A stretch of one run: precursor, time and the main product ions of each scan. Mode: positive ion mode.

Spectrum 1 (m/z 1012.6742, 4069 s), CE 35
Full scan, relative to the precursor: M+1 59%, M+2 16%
| Mass | RA |
| ----- | ----- |
| 318.3375 | 100 |
| 433.7088 | 16 |
| 548.1395 | 17 |
| 568.1903 | 12 |
| 713.4938 | 22 |
| 731.2400 | 63 |
| 736.8940 | 70 |
| 833.4241 | 23 |
| 925.3186 | 72 |
| 993.5983 | 32 |
| 998.5948 | 14 |

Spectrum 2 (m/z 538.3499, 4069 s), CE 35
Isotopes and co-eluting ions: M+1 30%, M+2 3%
| Mass | RA |
| ----- | ----- |
| 184.0438 | 54 |
| 184.9185 | 5 |
| 340.2252 | 1 |
| 447.5436 | 1 |
| 479.2852 | 1 |
| 511.6219 | 1 |
| 520.4526 | 100 |
| 521.5421 | 60 |

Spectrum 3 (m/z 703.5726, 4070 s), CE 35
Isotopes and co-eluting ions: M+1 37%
| Mass | RA |
| ----- | ----- |
| 265.2673 | 7 |
| 318.2762 | 9 |
| 368.3241 | 3 |
| 387.2314 | 3 |
| 527.7178 | 2 |
| 562.3435 | 1 |
| 570.2090 | 1 |
| 576.6348 | 6 |
| 609.3129 | 4 |
| 626.3732 | 9 |
| 627.3340 | 4 |
| 668.4227 | 8 |
| 676.4216 | 4 |
| 685.5631 | 100 |
| 686.4266 | 64 |
| 687.0891 | 2 |

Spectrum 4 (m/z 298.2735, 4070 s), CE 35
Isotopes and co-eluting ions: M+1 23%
| Mass | RA |
| ----- | ----- |
| 263.2048 | 5 |
| 280.3239 | 100 |

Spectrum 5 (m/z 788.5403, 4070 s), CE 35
| Mass | RA |
| ----- | ----- |
| 522.1520 | 4 |
| 601.8695 | 3 |
| 602.9022 | 5 |
| 603.6089 | 100 |
| 659.6013 | 3 |
| 682.3557 | 1 |
| 690.1224 | 1 |
| 690.7411 | 3 |
| 707.7139 | 2 |
| 719.1349 | 2 |
| 723.9912 | 2 |
| 751.9446 | 2 |
| 767.9661 | 1 |
| 770.1642 | 4 |
| 770.9734 | 2 |

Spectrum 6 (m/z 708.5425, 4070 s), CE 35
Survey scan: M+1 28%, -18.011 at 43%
| Mass | RA |
| ----- | ----- |
| 282.3029 | 12 |
| 318.3901 | 60 |
| 524.3264 | 3 |
| 545.9728 | 8 |
| 580.6358 | 6 |
| 610.1131 | 7 |
| 616.2188 | 43 |
| 634.7222 | 7 |
| 665.1862 | 3 |
| 673.4944 | 100 |
| 674.1099 | 6 |
| 692.5894 | 9 |
| 700.0113 | 20 |

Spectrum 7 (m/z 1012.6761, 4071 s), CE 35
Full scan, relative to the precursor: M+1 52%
| Mass | RA |
| ----- | ----- |
| 318.3106 | 100 |
| 492.5446 | 11 |
| 518.3873 | 5 |
| 601.4797 | 8 |
| 790.9392 | 10 |
| 922.8892 | 9 |
| 962.6102 | 4 |
| 985.1091 | 36 |

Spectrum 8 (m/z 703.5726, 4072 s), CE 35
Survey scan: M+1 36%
| Mass | RA |
| ----- | ----- |
| 367.3131 | 10 |
| 563.5478 | 13 |
| 626.6229 | 8 |
| 685.3886 | 100 |
| 686.2736 | 79 |

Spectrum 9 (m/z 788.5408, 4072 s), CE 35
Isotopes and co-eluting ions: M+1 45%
| Mass | RA |
| ----- | ----- |
| 298.3508 | 1 |
| 528.3656 | 1 |
| 603.5795 | 100 |
| 652.2216 | 2 |
| 671.8076 | 3 |
| 690.5628 | 2 |
| 727.1868 | 2 |
| 728.5250 | 2 |
| 767.2805 | 4 |
| 770.7466 | 1 |

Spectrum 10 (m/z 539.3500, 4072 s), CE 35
| Mass | RA |
| ----- | ----- |
| 183.9975 | 30 |
| 185.1018 | 3 |
| 520.4241 | 100 |
| 521.4174 | 35 |

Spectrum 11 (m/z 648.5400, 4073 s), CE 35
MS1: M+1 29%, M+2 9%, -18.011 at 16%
| Mass | RA |
| ----- | ----- |
| 184.1279 | 58 |
| 184.8391 | 7 |
| 320.3365 | 18 |
| 366.4066 | 11 |
| 425.0756 | 8 |
| 456.6948 | 8 |
| 462.4774 | 16 |
| 500.2264 | 9 |
| 510.3335 | 14 |
| 534.4103 | 24 |
| 561.0666 | 15 |
| 571.4009 | 18 |
| 577.5847 | 18 |
| 587.4272 | 7 |
| 589.2849 | 23 |
| 591.7285 | 68 |
| 593.3552 | 12 |
| 599.4227 | 49 |
| 612.9042 | 8 |
| 614.8994 | 43 |
| 629.2429 | 52 |
| 630.3806 | 100 |

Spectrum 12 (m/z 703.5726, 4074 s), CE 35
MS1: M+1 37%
| Mass | RA |
| ----- | ----- |
| 266.7932 | 8 |
| 280.1716 | 5 |
| 298.3095 | 4 |
| 300.2705 | 2 |
| 306.7769 | 2 |
| 318.7386 | 3 |
| 339.4126 | 7 |
| 349.0466 | 1 |
| 364.2241 | 2 |
| 365.2606 | 4 |
| 385.3734 | 2 |
| 462.4822 | 1 |
| 502.9521 | 2 |
| 571.4285 | 2 |
| 625.8568 | 5 |
| 626.4755 | 7 |
| 643.4602 | 2 |
| 671.0455 | 1 |
| 684.0547 | 3 |
| 685.4854 | 100 |
| 686.5515 | 3 |

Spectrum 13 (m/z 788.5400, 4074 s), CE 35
| Mass | RA |
| ----- | ----- |
| 318.2856 | 2 |
| 459.4401 | 1 |
| 492.6698 | 2 |
| 576.3496 | 1 |
| 601.6487 | 2 |
| 603.4683 | 100 |
| 642.0834 | 2 |
| 651.5770 | 3 |
| 686.7502 | 2 |
| 728.7701 | 1 |
| 742.5784 | 2 |
| 745.2054 | 1 |
| 759.3219 | 2 |
| 771.2989 | 2 |

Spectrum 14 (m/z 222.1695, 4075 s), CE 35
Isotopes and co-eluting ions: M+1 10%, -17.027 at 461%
| Mass | RA |
| ----- | ----- |
| 119.9813 | 1 |
| 148.1565 | 2 |
| 164.9921 | 2 |
| 176.0133 | 4 |
| 177.0307 | 1 |
| 180.2254 | 9 |
| 191.8923 | 2 |
| 193.8798 | 2 |
| 205.0736 | 100 |
| 207.1227 | 3 |

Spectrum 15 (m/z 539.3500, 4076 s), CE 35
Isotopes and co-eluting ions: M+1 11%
| Mass | RA |
| ----- | ----- |
| 184.0859 | 28 |
| 185.0569 | 2 |
| 520.4349 | 100 |
| 521.4401 | 32 |

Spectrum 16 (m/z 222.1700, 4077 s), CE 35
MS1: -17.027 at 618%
| Mass | RA |
| ----- | ----- |
| 176.0273 | 2 |
| 180.9226 | 1 |
| 193.9379 | 2 |
| 204.8900 | 100 |

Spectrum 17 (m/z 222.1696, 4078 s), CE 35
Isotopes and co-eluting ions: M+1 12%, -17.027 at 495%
| Mass | RA |
| ----- | ----- |
| 176.0116 | 3 |
| 180.9467 | 2 |
| 200.9678 | 3 |
| 201.9832 | 3 |
| 205.0598 | 100 |

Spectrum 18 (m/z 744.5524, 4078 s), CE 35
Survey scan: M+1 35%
| Mass | RA |
| ----- | ----- |
| 319.3699 | 2 |
| 385.1364 | 1 |
| 401.3500 | 1 |
| 502.1293 | 1 |
| 556.1920 | 1 |
| 596.3488 | 3 |
| 603.6019 | 100 |
| 646.6642 | 1 |
| 663.1078 | 2 |
| 685.6649 | 1 |
| 708.3818 | 2 |
| 726.4596 | 2 |

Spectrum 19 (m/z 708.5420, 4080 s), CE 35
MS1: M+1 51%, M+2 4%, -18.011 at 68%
| Mass | RA |
| ----- | ----- |
| 203.1105 | 17 |
| 300.2304 | 100 |
| 319.2155 | 46 |
| 355.1574 | 16 |
| 390.2877 | 11 |
| 414.2453 | 28 |
| 427.3383 | 15 |
| 445.4742 | 17 |
| 466.3776 | 12 |
| 578.1822 | 8 |
| 581.4946 | 13 |
| 584.5954 | 5 |
| 612.8145 | 9 |
| 633.9961 | 10 |
| 634.9803 | 14 |
| 650.1266 | 19 |
| 659.2903 | 10 |
| 664.4656 | 18 |
| 672.4657 | 19 |
| 683.4265 | 16 |
| 687.7004 | 9 |
| 690.5793 | 32 |

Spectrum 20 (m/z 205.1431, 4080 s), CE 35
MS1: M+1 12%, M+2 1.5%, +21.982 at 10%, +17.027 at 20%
| Mass | RA |
| ----- | ----- |
| 86.9900 | 78 |
| 87.9730 | 100 |
| 99.0344 | 3 |
| 127.9594 | 2 |
| 134.9042 | 4 |
| 138.0034 | 3 |
| 144.0154 | 2 |
| 146.0793 | 5 |
| 150.0829 | 5 |
| 157.9422 | 8 |
| 160.0085 | 9 |
| 163.8376 | 3 |
| 178.0326 | 10 |
| 188.0551 | 31 |
| 188.9598 | 12 |
| 197.0805 | 6 |

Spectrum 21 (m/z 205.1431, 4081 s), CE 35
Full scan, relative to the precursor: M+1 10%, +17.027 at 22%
| Mass | RA |
| ----- | ----- |
| 86.8898 | 100 |
| 144.9905 | 6 |
| 148.9496 | 2 |

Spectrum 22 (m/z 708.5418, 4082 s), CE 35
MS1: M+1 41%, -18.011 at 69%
| Mass | RA |
| ----- | ----- |
| 300.1816 | 15 |
| 311.1328 | 8 |
| 318.3228 | 100 |
| 324.1542 | 6 |
| 355.0632 | 6 |
| 389.0854 | 7 |
| 458.3067 | 6 |
| 476.4360 | 6 |
| 492.3707 | 11 |
| 520.4503 | 5 |
| 539.6673 | 7 |
| 561.5706 | 8 |
| 584.5921 | 12 |
| 611.4241 | 13 |
| 619.4235 | 6 |
| 626.9026 | 7 |
| 630.6876 | 5 |
| 647.9210 | 27 |
| 663.6183 | 13 |
| 672.6633 | 7 |
| 682.9449 | 9 |
| 690.0861 | 6 |

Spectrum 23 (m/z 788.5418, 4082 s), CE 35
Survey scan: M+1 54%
| Mass | RA |
| ----- | ----- |
| 207.9281 | 4 |
| 220.9761 | 21 |
| 226.1083 | 3 |
| 443.3426 | 4 |
| 604.6244 | 100 |
| 740.6918 | 8 |
| 757.1480 | 39 |

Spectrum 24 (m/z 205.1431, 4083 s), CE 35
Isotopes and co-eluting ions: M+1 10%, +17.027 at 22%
| Mass | RA |
| ----- | ----- |
| 86.8720 | 100 |
| 145.0181 | 5 |
| 148.9215 | 1 |

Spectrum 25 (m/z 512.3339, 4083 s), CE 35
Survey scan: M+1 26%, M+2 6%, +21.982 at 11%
| Mass | RA |
| ----- | ----- |
| 184.0156 | 23 |
| 494.3621 | 100 |

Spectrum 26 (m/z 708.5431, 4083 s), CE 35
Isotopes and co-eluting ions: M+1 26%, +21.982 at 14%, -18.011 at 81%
| Mass | RA |
| ----- | ----- |
| 242.2519 | 37 |
| 300.2174 | 27 |
| 318.1272 | 100 |
| 368.3809 | 64 |
| 629.1860 | 13 |
| 671.6243 | 32 |
| 674.4257 | 16 |

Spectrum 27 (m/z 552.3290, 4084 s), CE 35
| Mass | RA |
| ----- | ----- |
| 184.0591 | 15 |
| 427.0347 | 1 |
| 434.3647 | 16 |
| 452.2628 | 2 |
| 477.9134 | 1 |
| 493.4203 | 1 |
| 498.4441 | 3 |
| 516.4155 | 19 |
| 518.4279 | 31 |
| 534.3285 | 100 |
| 535.4091 | 2 |
| 538.3546 | 2 |
| 542.7932 | 8 |

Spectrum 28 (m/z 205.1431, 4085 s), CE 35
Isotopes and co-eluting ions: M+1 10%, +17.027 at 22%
| Mass | RA |
| ----- | ----- |
| 86.8996 | 100 |
| 145.0361 | 6 |

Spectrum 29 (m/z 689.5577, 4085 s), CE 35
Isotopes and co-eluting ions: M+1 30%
| Mass | RA |
| ----- | ----- |
| 298.3685 | 4 |
| 300.2773 | 33 |
| 301.1634 | 9 |
| 318.2558 | 5 |
| 347.3574 | 4 |
| 351.3413 | 6 |
| 475.5440 | 4 |
| 509.3001 | 14 |
| 527.5336 | 5 |
| 545.3478 | 3 |
| 560.8997 | 3 |
| 571.0083 | 3 |
| 592.9546 | 6 |
| 599.4612 | 9 |
| 612.4216 | 13 |
| 615.3807 | 4 |
| 630.7114 | 6 |
| 641.4649 | 6 |
| 653.5182 | 8 |
| 671.5588 | 100 |
| 672.3062 | 8 |
| 674.8886 | 4 |

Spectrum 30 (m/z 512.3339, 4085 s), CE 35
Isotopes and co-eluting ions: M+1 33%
| Mass | RA |
| ----- | ----- |
| 183.9787 | 14 |
| 494.3964 | 100 |

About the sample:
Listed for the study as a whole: food metagenome, blank sample
Mass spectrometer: LTQ-FT (Thermo Fisher Scientific)
Sample: organism: food metagenome; food: Bread
Project: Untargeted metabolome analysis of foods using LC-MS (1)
